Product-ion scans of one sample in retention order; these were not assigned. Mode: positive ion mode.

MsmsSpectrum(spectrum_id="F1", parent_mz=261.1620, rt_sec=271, mz_values=[255.069, 243.067, 224.039, 215.070, 203.077, 188.146, 179.027, 174.126, 159.104, 143.088, 134.108, 134.097, 133.089, 132.082, 127.050, 121.085, 120.081, 119.073, 115.053, 113.035, 105.071, 103.055], intensity_values=[6, 10, 6, 5, 9, 15, 6, 7, 6, 6, 8, 31, 8, 18, 26, 16, 100, 17, 11, 26, 20, 29])

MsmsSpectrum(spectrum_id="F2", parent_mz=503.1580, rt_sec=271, mz_values=[340.091, 339.086, 325.067, 324.062, 323.056, 312.094, 311.092, 307.056, 306.052, 297.073, 296.065, 295.060, 286.079, 285.076, 279.061, 278.057, 277.049, 273.070, 271.059, 267.063, 250.063, 224.049], intensity_values=[20, 79, 9, 79, 11, 11, 37, 31, 100, 12, 38, 74, 19, 85, 16, 49, 25, 7, 9, 16, 13, 18])

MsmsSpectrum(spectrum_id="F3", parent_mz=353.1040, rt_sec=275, mz_values=[353.105, 339.088, 335.093, 329.105, 324.065, 320.069, 311.093, 306.054, 299.093, 296.071, 295.063, 292.074, 289.088, 285.078, 278.059, 277.051, 273.078, 271.062, 251.108, 203.035, 147.044, 135.045], intensity_values=[11, 69, 25, 11, 47, 13, 21, 74, 13, 10, 50, 12, 11, 100, 37, 14, 16, 41, 17, 12, 14, 19])

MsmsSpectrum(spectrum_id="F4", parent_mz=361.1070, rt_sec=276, mz_values=[344.087, 343.086, 330.072, 329.068, 325.074, 158.004, 134.097, 130.008, 125.988, 120.022, 111.021, 110.021, 102.034, 102.012], intensity_values=[4, 15, 7, 100, 5, 4, 4, 5, 4, 14, 10, 10, 13, 5])

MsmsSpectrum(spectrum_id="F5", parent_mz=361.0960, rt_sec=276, mz_values=[361.099, 331.077, 330.076, 329.073, 325.077, 311.062, 302.081, 301.077, 300.069, 283.067], intensity_values=[11, 3, 23, 100, 3, 5, 3, 14, 3, 3])

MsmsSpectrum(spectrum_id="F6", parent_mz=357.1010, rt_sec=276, mz_values=[339.091, 329.106, 329.070, 324.067, 311.095, 311.059, 307.059, 306.057, 301.075, 300.067, 296.071, 295.064, 286.083, 285.080, 283.065, 278.061, 277.053, 273.078, 271.064, 255.069, 243.069, 215.073], intensity_values=[44, 13, 61, 49, 19, 44, 17, 62, 31, 13, 17, 48, 19, 100, 52, 43, 17, 18, 43, 20, 71, 21])

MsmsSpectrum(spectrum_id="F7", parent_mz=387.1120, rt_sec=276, mz_values=[323.056, 322.051, 311.059, 301.075, 295.063, 294.055, 293.049, 286.051, 283.062, 281.048, 279.033, 268.045, 266.060, 265.052, 258.055, 257.047, 256.040, 241.049, 240.045, 238.065, 229.052, 212.048], intensity_values=[20, 76, 38, 40, 20, 100, 83, 18, 29, 11, 39, 12, 47, 31, 18, 57, 12, 12, 41, 19, 54, 14])

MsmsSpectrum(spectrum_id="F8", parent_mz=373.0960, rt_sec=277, mz_values=[373.096, 315.079, 314.078, 313.075], intensity_values=[57, 3, 19, 100])

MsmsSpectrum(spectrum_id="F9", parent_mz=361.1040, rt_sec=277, mz_values=[331.074, 330.072, 329.069, 311.058, 302.077, 301.073, 300.067, 283.063, 243.066, 120.024, 111.021, 110.021, 102.035], intensity_values=[4, 22, 100, 6, 3, 13, 3, 3, 2, 2, 2, 3, 3])

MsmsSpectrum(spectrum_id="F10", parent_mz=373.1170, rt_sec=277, mz_values=[353.122, 315.083, 314.079, 313.076], intensity_values=[2, 6, 18, 100])

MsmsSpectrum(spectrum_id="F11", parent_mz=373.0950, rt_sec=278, mz_values=[331.087, 315.084, 314.081, 313.078, 286.085, 285.084], intensity_values=[4, 4, 22, 100, 2, 16])

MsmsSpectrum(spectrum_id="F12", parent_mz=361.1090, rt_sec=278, mz_values=[330.074, 329.070, 312.063, 311.060, 301.075, 300.068, 284.068, 283.064, 275.058, 268.041, 257.085, 255.069, 244.073, 243.069, 242.061, 241.053, 229.089, 227.073, 215.073, 214.066, 200.050, 102.037], intensity_values=[20, 79, 11, 56, 54, 23, 16, 73, 13, 10, 18, 28, 14, 100, 11, 12, 9, 12, 42, 18, 8, 9])

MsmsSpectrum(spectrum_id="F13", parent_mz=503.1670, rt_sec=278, mz_values=[416.018, 341.094, 340.092, 339.088, 329.068, 311.096], intensity_values=[5, 3, 23, 100, 5, 2])

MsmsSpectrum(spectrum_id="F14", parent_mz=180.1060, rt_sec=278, mz_values=[164.054, 163.053, 152.059, 149.179, 145.997, 136.030, 134.098, 132.082, 126.060, 124.891, 120.078, 119.074, 118.072, 118.065, 117.072, 113.962, 111.047, 107.082, 106.065, 105.072, 103.055, 102.048], intensity_values=[4, 3, 6, 3, 3, 4, 80, 3, 3, 3, 10, 100, 11, 19, 10, 19, 3, 3, 3, 17, 18, 3])

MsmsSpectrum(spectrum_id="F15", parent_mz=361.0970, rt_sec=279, mz_values=[361.094, 330.070, 329.067, 301.071], intensity_values=[100, 4, 19, 1])

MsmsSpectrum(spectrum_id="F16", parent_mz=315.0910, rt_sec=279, mz_values=[315.087, 298.079, 297.076, 288.095, 287.092, 286.081, 285.076, 282.052, 273.040, 272.068, 271.099, 271.062, 269.081, 260.063, 259.061, 255.066, 245.046, 241.087, 227.071], intensity_values=[100, 1, 4, 2, 11, 1, 1, 1, 1, 1, 1, 1, 2, 1, 5, 1, 1, 1, 1])

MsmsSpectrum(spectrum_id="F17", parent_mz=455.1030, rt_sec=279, mz_values=[372.023, 371.023, 314.074, 313.071, 312.062, 311.055, 301.068, 298.047, 286.087, 286.077, 285.075, 284.067, 273.077, 271.060, 270.052, 269.045, 259.065, 257.081, 243.065, 229.089, 143.035, 125.023], intensity_values=[3, 9, 19, 100, 3, 3, 4, 4, 4, 14, 65, 37, 3, 5, 9, 7, 3, 10, 6, 3, 4, 15])

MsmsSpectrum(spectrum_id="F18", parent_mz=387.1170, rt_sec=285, mz_values=[387.114, 359.117, 356.088, 355.086, 341.064, 340.063, 329.070, 327.089, 326.082, 323.054, 322.052, 313.072, 312.062, 311.059, 301.075, 295.059, 294.056, 293.047, 285.045, 283.064, 279.032, 266.059], intensity_values=[10, 4, 11, 45, 9, 44, 12, 14, 4, 22, 100, 4, 15, 27, 10, 7, 26, 10, 4, 6, 4, 3])

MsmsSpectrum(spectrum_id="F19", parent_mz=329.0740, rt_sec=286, mz_values=[313.113, 313.074, 312.061, 311.059, 301.074, 300.069, 299.057, 297.072, 285.074, 284.068, 283.064, 269.139, 269.095, 268.097, 259.063, 255.065, 244.074, 243.067, 214.062, 174.058, 147.045, 109.033], intensity_values=[4, 17, 25, 100, 24, 9, 5, 5, 5, 6, 41, 9, 4, 7, 4, 5, 7, 54, 6, 5, 4, 4])

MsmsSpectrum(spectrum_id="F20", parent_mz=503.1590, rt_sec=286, mz_values=[503.164, 485.155, 485.118, 461.150, 341.103, 340.097, 339.093, 339.057, 329.071, 320.368, 313.079], intensity_values=[100, 3, 2, 2, 3, 20, 93, 3, 4, 3, 4])

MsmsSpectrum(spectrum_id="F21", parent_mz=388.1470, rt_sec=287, mz_values=[356.095, 355.090, 342.080, 341.073, 340.069, 329.073, 328.103, 327.097, 323.060, 322.067, 322.054, 313.078, 312.067, 311.061, 301.079, 295.061, 294.057, 266.062, 243.071, 241.058, 202.068, 148.024], intensity_values=[40, 14, 8, 40, 26, 25, 9, 12, 100, 8, 32, 23, 25, 33, 10, 22, 9, 9, 9, 8, 9, 8])

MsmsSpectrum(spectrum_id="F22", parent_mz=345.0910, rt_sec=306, mz_values=[314.067, 313.063, 298.040, 286.071, 285.069, 284.063, 273.070, 271.050, 270.046, 269.039, 259.055, 257.074, 253.043, 245.075, 243.058, 242.051, 241.044, 229.081, 217.081, 215.064, 214.057, 201.087], intensity_values=[7, 44, 10, 18, 100, 16, 10, 14, 53, 24, 5, 26, 10, 7, 23, 29, 20, 12, 5, 8, 13, 14])

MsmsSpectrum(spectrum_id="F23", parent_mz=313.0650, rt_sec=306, mz_values=[270.043, 269.041, 242.049, 241.044, 227.031, 225.049, 224.041, 214.056, 213.049, 199.035, 187.070, 186.062, 185.056, 171.040, 157.061, 145.062, 141.067, 134.094, 129.066, 128.059, 119.070, 115.050], intensity_values=[8, 24, 37, 100, 11, 12, 10, 29, 63, 8, 8, 15, 29, 12, 11, 9, 10, 10, 11, 6, 7, 8])

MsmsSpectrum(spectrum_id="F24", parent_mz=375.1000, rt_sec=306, mz_values=[375.100, 361.226, 359.098, 356.160, 356.033, 335.215, 335.042, 334.072, 333.201, 330.061, 329.059, 321.993, 315.191, 299.196, 297.177, 297.002, 288.133, 288.124, 287.120, 285.180, 167.106, 121.028], intensity_values=[100, 1, 1, 1, 1, 3, 1, 1, 1, 3, 15, 1, 1, 1, 1, 1, 1, 2, 6, 1, 1, 1])

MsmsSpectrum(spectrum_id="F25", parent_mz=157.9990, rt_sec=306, mz_values=[144.091, 142.073, 138.030, 130.967, 129.070, 125.001, 124.996, 120.022, 114.969, 112.954, 106.991, 102.014], intensity_values=[5, 12, 11, 5, 12, 11, 6, 41, 6, 5, 100, 16])

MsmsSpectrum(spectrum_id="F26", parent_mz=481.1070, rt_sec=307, mz_values=[481.103, 340.083, 339.079, 338.070, 328.084, 327.080, 325.062, 324.055, 313.065, 311.084, 306.046, 299.084, 297.071, 295.054, 286.073, 285.070, 273.070, 125.022, 120.021, 111.018, 110.017, 102.031], intensity_values=[23, 20, 100, 16, 5, 21, 8, 20, 16, 12, 10, 5, 6, 9, 8, 38, 9, 5, 5, 5, 6, 8])

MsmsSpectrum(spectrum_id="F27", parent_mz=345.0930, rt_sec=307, mz_values=[285.070, 270.045, 269.041, 253.044, 252.036, 243.062, 242.051, 241.045, 224.044, 217.081, 214.058, 213.051, 203.066, 202.058, 201.088, 201.049, 197.056, 189.050, 187.071, 186.064, 185.057, 158.070], intensity_values=[15, 19, 30, 17, 11, 11, 45, 100, 10, 15, 44, 35, 13, 13, 19, 12, 10, 11, 18, 13, 14, 10])

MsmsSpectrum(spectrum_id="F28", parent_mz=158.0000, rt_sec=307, mz_values=[157.999, 129.068, 124.999, 120.021, 116.972, 106.990], intensity_values=[13, 2, 22, 6, 5, 100])

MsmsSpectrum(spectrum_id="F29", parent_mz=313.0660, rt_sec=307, mz_values=[313.063, 299.046, 298.039, 295.016, 286.072, 285.069, 285.034, 284.059, 283.054, 271.052, 270.044, 269.037, 257.076, 255.059, 243.059, 241.044, 229.077, 214.057, 134.092, 128.105, 124.999, 106.989], intensity_values=[100, 5, 5, 4, 8, 50, 2, 9, 2, 3, 9, 4, 8, 2, 4, 2, 2, 2, 16, 3, 2, 4])

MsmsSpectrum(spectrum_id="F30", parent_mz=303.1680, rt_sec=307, mz_values=[189.053, 157.022, 135.103, 135.097, 134.093, 121.025, 119.071, 114.089, 105.067], intensity_values=[2, 2, 3, 9, 100, 2, 12, 11, 5])

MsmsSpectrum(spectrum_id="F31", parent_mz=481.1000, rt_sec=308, mz_values=[339.080, 327.080, 325.060, 324.057, 323.049, 307.051, 306.045, 299.086, 296.059, 295.056, 286.074, 285.071, 278.052, 273.072, 271.056, 267.061, 130.005, 125.983, 120.021, 111.019, 110.018, 102.032], intensity_values=[33, 30, 11, 33, 13, 22, 64, 44, 22, 59, 23, 100, 40, 13, 17, 18, 12, 10, 15, 25, 22, 45])

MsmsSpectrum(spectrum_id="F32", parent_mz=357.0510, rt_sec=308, mz_values=[357.054, 341.046, 340.047, 339.043], intensity_values=[100, 1, 7, 37])

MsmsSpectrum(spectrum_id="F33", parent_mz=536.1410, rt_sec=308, mz_values=[331.072, 330.071, 329.068, 312.060, 311.057, 301.073, 283.061, 243.067, 166.087, 162.095, 120.082], intensity_values=[4, 23, 100, 2, 11, 4, 3, 4, 3, 2, 2])

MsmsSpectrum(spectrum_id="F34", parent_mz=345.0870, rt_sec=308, mz_values=[285.078, 270.052, 269.053, 253.051, 242.058, 241.053, 229.092, 227.110, 215.071, 214.065, 213.056, 203.073, 202.066, 201.094, 190.063, 189.057, 187.078, 186.069, 185.059, 171.047, 161.061, 129.071], intensity_values=[9, 17, 11, 9, 34, 84, 20, 9, 23, 23, 19, 40, 10, 10, 11, 100, 14, 16, 10, 9, 42, 9])

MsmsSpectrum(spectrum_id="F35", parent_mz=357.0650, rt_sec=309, mz_values=[357.062, 341.059, 340.054, 339.051, 125.986, 120.024, 111.021, 110.020, 102.034], intensity_values=[100, 1, 8, 39, 1, 1, 2, 2, 3])

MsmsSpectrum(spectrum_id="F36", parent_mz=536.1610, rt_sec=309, mz_values=[331.066, 330.067, 329.064, 313.068, 311.052, 301.068, 283.060, 243.065, 166.084], intensity_values=[3, 20, 100, 3, 12, 4, 2, 4, 3])

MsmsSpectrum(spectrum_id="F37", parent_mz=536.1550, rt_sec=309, mz_values=[331.075, 330.071, 329.066, 313.064, 312.059, 311.056, 302.072, 301.070, 284.064, 283.060, 255.065, 244.069, 243.066, 242.058, 241.046, 233.083, 227.067, 215.071, 214.064, 166.087, 162.093, 120.081], intensity_values=[4, 18, 100, 3, 15, 51, 3, 22, 9, 35, 7, 12, 63, 3, 3, 4, 3, 13, 8, 8, 3, 8])

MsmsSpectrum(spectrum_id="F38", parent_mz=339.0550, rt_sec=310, mz_values=[339.050, 322.045, 321.041, 311.056, 310.045, 309.042, 297.040, 294.047, 293.044, 284.028, 283.060, 283.024, 282.052, 281.044, 266.055, 265.051, 255.066, 255.029, 253.050, 237.055, 213.053, 209.061], intensity_values=[100, 4, 20, 30, 8, 16, 4, 6, 27, 8, 7, 33, 9, 11, 7, 36, 11, 4, 4, 28, 4, 10])

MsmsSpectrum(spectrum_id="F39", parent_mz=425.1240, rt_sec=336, mz_values=[351.084, 338.099, 324.097, 324.082, 323.076, 321.073, 312.086, 311.078, 309.067, 297.061, 296.089, 293.078, 292.070, 284.089, 283.082, 268.094, 268.064, 264.075, 256.096, 255.063, 253.073, 249.056], intensity_values=[60, 74, 32, 53, 58, 35, 100, 47, 49, 44, 59, 60, 32, 33, 36, 37, 50, 44, 42, 32, 31, 32])

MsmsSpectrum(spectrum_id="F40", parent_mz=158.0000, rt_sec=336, mz_values=[158.002, 135.944, 130.008, 125.008, 125.001, 119.028, 117.959, 116.964, 106.991], intensity_values=[19, 3, 9, 7, 17, 3, 3, 3, 100])

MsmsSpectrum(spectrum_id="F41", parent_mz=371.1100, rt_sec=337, mz_values=[339.084, 325.065, 324.062, 323.050, 322.043, 321.038, 311.090, 307.055, 306.050, 296.064, 295.064, 295.054, 294.051, 293.040, 292.035, 286.081, 285.075, 278.055, 267.035, 267.024, 265.042, 264.040], intensity_values=[36, 7, 19, 5, 20, 100, 4, 9, 23, 12, 7, 9, 8, 41, 10, 6, 35, 13, 5, 9, 7, 16])

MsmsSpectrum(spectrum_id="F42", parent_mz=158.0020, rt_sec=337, mz_values=[158.001, 143.038, 141.957, 130.006, 128.951, 125.986, 120.025, 118.954, 115.054, 114.016, 113.963, 112.018, 111.984, 111.037, 111.019, 110.019, 109.047, 102.033, 102.012], intensity_values=[18, 9, 8, 16, 9, 26, 22, 6, 13, 12, 15, 44, 9, 15, 68, 72, 6, 100, 38])

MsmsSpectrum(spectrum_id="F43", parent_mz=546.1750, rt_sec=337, mz_values=[434.114, 357.094, 341.086, 340.086, 339.082, 329.062, 324.060, 313.068, 312.096, 312.087, 311.088, 299.084, 298.076, 297.071, 283.090, 282.047, 269.074, 267.065, 231.231, 166.084, 134.094], intensity_values=[4, 5, 5, 26, 100, 2, 5, 4, 3, 2, 16, 2, 2, 28, 3, 2, 3, 2, 2, 3, 2])

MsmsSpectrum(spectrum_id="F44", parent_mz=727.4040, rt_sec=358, mz_values=[727.407, 602.359, 489.275, 161.059], intensity_values=[100, 1, 2, 1])

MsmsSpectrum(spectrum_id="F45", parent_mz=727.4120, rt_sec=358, mz_values=[727.411, 700.419, 699.415, 629.345, 628.342, 614.327, 610.331, 603.365, 602.362, 584.346, 503.294, 491.282, 490.279, 489.277, 472.266, 471.267, 392.222, 373.201, 372.195, 336.190, 239.140, 211.146], intensity_values=[100, 3, 7, 1, 2, 2, 2, 5, 11, 1, 1, 2, 12, 36, 1, 4, 2, 1, 2, 1, 1, 1])

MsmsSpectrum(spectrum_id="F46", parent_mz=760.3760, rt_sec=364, mz_values=[733.353, 719.366, 681.291, 680.290, 665.327, 664.324, 647.317, 646.314, 619.323, 618.319, 525.261, 489.196, 474.235, 473.232, 429.206, 408.182, 390.181, 386.203, 376.179, 332.143, 195.110, 164.105], intensity_values=[6, 11, 7, 17, 12, 40, 26, 100, 10, 40, 10, 7, 17, 96, 6, 6, 9, 8, 6, 10, 5, 14])

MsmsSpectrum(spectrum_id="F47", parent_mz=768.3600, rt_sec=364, mz_values=[768.370, 764.395, 763.387, 760.890, 754.204, 753.384, 742.418, 741.414, 664.329, 646.315, 618.322, 408.085, 303.164], intensity_values=[100, 2, 3, 1, 1, 1, 1, 1, 1, 2, 1, 1, 1])

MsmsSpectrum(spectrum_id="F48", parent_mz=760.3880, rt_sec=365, mz_values=[754.922, 754.906, 754.408, 753.910, 753.405, 744.428, 743.434, 742.434, 741.425, 647.334, 622.345, 439.239, 390.189, 304.174, 303.172], intensity_values=[6, 9, 13, 32, 61, 13, 85, 100, 44, 7, 5, 5, 5, 5, 5])

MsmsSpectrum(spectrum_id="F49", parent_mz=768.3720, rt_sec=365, mz_values=[764.417, 763.414, 761.901, 761.410, 760.906, 760.407, 754.226, 743.436, 742.436, 741.430, 504.300, 503.293, 485.286, 442.154, 400.177, 399.682, 399.179, 398.678, 398.178, 329.072, 313.076, 303.172], intensity_values=[28, 100, 7, 15, 46, 27, 5, 8, 25, 59, 8, 27, 6, 20, 12, 16, 17, 21, 43, 6, 5, 6])

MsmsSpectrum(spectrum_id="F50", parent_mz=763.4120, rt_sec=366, mz_values=[763.409, 303.175, 164.112, 164.106, 138.128, 126.056], intensity_values=[100, 1, 1, 1, 1, 5])

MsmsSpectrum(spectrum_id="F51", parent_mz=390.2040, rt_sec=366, mz_values=[368.190, 367.187, 359.185, 341.660, 341.160, 340.657, 332.651, 332.151, 319.671, 318.154, 310.662, 298.150, 297.151, 261.121, 252.124, 250.106, 236.099, 203.116, 165.109, 164.107, 121.068, 121.063], intensity_values=[6, 9, 6, 8, 13, 46, 12, 100, 8, 21, 7, 7, 8, 8, 16, 6, 15, 11, 6, 57, 8, 9])

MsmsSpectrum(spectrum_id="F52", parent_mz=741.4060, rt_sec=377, mz_values=[741.412, 624.326, 616.367, 598.356, 504.282, 503.282, 485.269, 128.947, 125.986, 120.022, 113.963, 112.018, 111.037, 111.019, 110.018, 109.019, 102.033, 102.011], intensity_values=[100, 1, 1, 1, 1, 4, 1, 1, 1, 1, 1, 1, 1, 4, 4, 1, 6, 1])

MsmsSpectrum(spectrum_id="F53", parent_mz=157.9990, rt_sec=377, mz_values=[148.950, 143.141, 115.052, 112.930, 108.854], intensity_values=[44, 100, 80, 36, 58])

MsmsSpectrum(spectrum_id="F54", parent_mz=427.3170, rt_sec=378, mz_values=[427.317, 410.309, 409.306, 391.295, 373.284, 298.043, 267.171, 223.146, 171.115, 159.114, 130.006, 128.952, 125.985, 120.022, 115.055, 112.016, 111.020, 110.019, 109.101, 107.083, 102.032, 102.012], intensity_values=[59, 11, 30, 28, 9, 15, 15, 10, 11, 11, 18, 9, 10, 11, 10, 29, 52, 52, 17, 9, 100, 24])

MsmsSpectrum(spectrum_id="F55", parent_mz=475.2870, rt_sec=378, mz_values=[475.280, 448.288, 447.285, 434.255, 431.262, 430.255, 404.218, 378.217, 377.217, 376.214, 363.204, 362.199, 340.213, 331.191, 313.222, 312.224, 311.046, 277.149, 249.157, 213.154, 175.059, 126.050], intensity_values=[100, 5, 23, 1, 1, 1, 1, 1, 3, 12, 1, 5, 1, 1, 1, 4, 1, 1, 1, 1, 1, 1])

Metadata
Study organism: Fungi
Acquired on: Xevo G2-S QTof
Preparation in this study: Solid culture extracted with ethyl acetate, cleaned by C18 solid phase extraction; reverse phase C18 LC, Xevo G2-S QTof, ESI positive.
Method: Xevo G2-S QTof, ESI positive, reverse phase C18
Medium: solid medium
Extract: ethyl acetate (100%)
Material: fungal culture
Project: Fungi from Brazilian amazon - MMSRG
